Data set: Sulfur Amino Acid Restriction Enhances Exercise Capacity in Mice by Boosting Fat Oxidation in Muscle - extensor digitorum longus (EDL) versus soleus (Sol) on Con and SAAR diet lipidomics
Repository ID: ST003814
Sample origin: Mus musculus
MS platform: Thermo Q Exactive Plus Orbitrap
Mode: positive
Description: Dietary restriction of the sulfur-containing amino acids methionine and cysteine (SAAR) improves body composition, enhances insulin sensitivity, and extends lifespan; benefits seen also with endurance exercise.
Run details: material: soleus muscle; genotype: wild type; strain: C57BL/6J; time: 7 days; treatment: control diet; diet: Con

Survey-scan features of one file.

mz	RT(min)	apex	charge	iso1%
860.676	17.50	1.1e6	1	65
960.821	17.50	1.0e6	1	63
948.821	17.50	8.1e5	1	64
883.699	17.50	7.6e5	1	63
832.700	17.50	6.0e5	1	58
501.429	17.50	6.0e5	-	-
916.759	17.50	4.9e5	1	72
670.540	17.50	4.2e5	-	-
800.758	17.50	3.5e5	-	-
677.571	17.50	3.1e5	-	-
818.867	17.50	3.1e5	-	-
737.748	17.53	2.6e6	1	45
590.493	17.53	1.6e6	1	44
478.316	17.53	1.3e6	-	-
751.764	17.53	1.3e6	-	-
672.626	17.53	9.6e5	1	47
818.734	17.53	9.2e5	-	-
429.372	17.53	9.0e5	-	-
641.302	17.53	8.0e5	-	-
881.759	17.53	7.0e5	-	-
898.725	17.53	6.2e5	1	53
264.268	17.53	6.2e5	-	-
723.731	17.53	5.2e5	-	-
583.565	17.53	5.2e5	-	-
568.566	17.53	5.1e5	-	-
512.300	17.53	4.9e5	-	-
749.748	17.53	4.6e5	-	-
794.685	17.53	4.1e5	-	-
634.650	17.53	3.6e5	-	-
795.626	17.53	3.4e5	-	-
767.442	17.53	3.2e5	-	-
827.712	17.55	7.9e5	1	65
737.483	17.55	7.0e5	1	40
849.674	17.55	4.6e5	-	-
816.703	17.55	4.4e5	-	-
455.180	17.55	3.7e5	-	-
565.555	17.55	3.5e5	-	-
778.534	17.57	3.1e6	1	55
724.488	17.57	2.8e6	1	47
752.519	17.57	2.2e6	1	50
